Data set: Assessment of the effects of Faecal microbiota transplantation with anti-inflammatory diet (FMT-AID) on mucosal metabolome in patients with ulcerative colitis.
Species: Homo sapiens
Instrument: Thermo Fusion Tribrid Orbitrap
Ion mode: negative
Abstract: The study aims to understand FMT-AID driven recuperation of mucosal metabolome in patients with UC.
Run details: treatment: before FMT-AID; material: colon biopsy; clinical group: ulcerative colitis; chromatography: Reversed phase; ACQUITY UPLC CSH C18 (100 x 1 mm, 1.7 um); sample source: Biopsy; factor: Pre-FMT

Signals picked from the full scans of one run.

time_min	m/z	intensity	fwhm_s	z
12.73	255.822	6.0e4	46	-
12.73	221.843	3.9e4	55	-
12.73	167.837	3.6e4	43	-
12.73	438.567	2.6e4	50	-
12.73	213.915	2.4e4	50	-
12.73	136.863	2.1e4	30	-
12.73	125.873	1.6e4	57	-
12.73	127.870	1.1e4	52	-
12.73	393.850	9.5e3	48	-
12.73	281.854	7.6e3	44	-
12.73	236.858	7.2e3	12	-
12.76	211.918	5.5e4	57	-
12.76	163.897	5.4e4	70	-
12.76	267.848	5.2e4	59	-
12.76	207.837	4.7e4	48	-
12.76	134.865	4.5e4	64	-
12.76	315.833	3.2e4	59	-
12.76	119.907	3.0e4	73	-
12.76	165.894	1.6e4	64	-
12.76	154.898	1.3e4	60	-
12.79	257.819	5.4e4	44	-
12.79	205.840	4.5e4	48	-
12.79	136.892	3.9e4	59	-
12.79	134.866	2.7e4	77	-
12.79	259.816	2.1e4	41	-
12.79	135.895	1.2e4	64	-
12.79	316.532	1.1e4	43	-
12.79	171.832	1.0e4	12	-
12.79	152.083	7.8e3	30	-
12.79	290.874	7.5e3	21	-
12.79	109.029	7.5e3	23	-
12.79	314.024	6.9e3	16	-
12.82	132.868	7.7e4	71	-
12.82	219.845	5.9e4	59	-
12.82	153.868	1.7e4	50	-
12.82	209.834	1.6e4	46	-
12.82	185.875	1.1e4	46	-
12.82	229.012	1.0e4	48	-
12.82	223.840	9.6e3	25	-
12.82	505.836	8.5e3	20	-
12.82	94.981	7.1e3	12	-
12.85	135.902	2.3e4	70	-
12.85	477.566	1.4e4	59	-
12.85	199.098	8.2e3	54	-
12.85	324.037	7.8e3	14	-
12.85	219.863	7.8e3	37	-
12.85	221.852	7.5e3	16	-
12.88	91.013	4.1e4	28	-
12.88	489.571	1.9e4	41	-
12.88	197.808	1.2e4	36	-
12.88	143.935	1.0e4	39	-
12.88	137.899	8.9e3	55	-
12.88	174.960	8.5e3	9	-
12.88	155.071	8.0e3	16	-
12.88	223.849	7.2e3	27	-
12.91	90.993	3.4e4	16	-
12.91	162.839	3.1e4	61	-
12.91	667.093	3.1e4	59	-
12.91	146.923	2.9e4	20	-
12.91	90.773	7.3e3	16	-
12.91	137.035	6.8e3	23	-
12.94	217.866	4.0e4	59	-
12.94	89.025	1.4e4	23	-
12.94	171.832	9.5e3	23	-
12.97	231.871	2.1e4	78	-
12.97	375.844	8.1e3	43	-
12.99	91.013	4.1e4	7	-
13.02	628.070	2.3e4	68	-
13.02	627.123	1.1e4	77	-
13.08	361.872	7.9e3	32	-
13.08	174.960	7.8e3	12	-
13.08	582.881	7.4e3	20	-
13.08	344.040	7.4e3	9	-
13.11	497.569	1.1e4	55	-
13.11	343.867	1.1e4	54	-
13.11	297.862	7.7e3	43	-
13.11	182.897	7.4e3	23	-
13.20	154.919	9.5e3	32	-
13.23	91.013	4.1e4	34	-
13.23	154.975	1.7e4	38	-
13.23	607.078	8.7e3	82	-
13.26	105.019	1.0e4	16	-
13.32	91.013	3.8e4	14	-
13.32	146.923	3.0e4	39	-
13.32	89.034	1.1e4	14	-
13.32	195.051	7.7e3	30	-
13.38	90.994	4.2e4	30	-
13.38	91.001	3.2e4	7	-
13.41	112.999	2.2e4	23	-
13.41	330.899	7.1e3	28	-
13.44	287.906	7.5e3	32	-
13.50	324.882	6.9e3	20	-
13.53	154.975	1.7e4	23	-
13.53	485.563	8.7e3	55	-
13.53	174.960	8.4e3	36	-
13.56	160.044	7.0e3	18	-
13.59	91.013	4.4e4	11	-
13.62	117.936	7.9e3	27	-
13.74	91.013	3.7e4	9	-
13.74	158.941	7.3e3	30	-
13.74	396.891	7.1e3	27	-
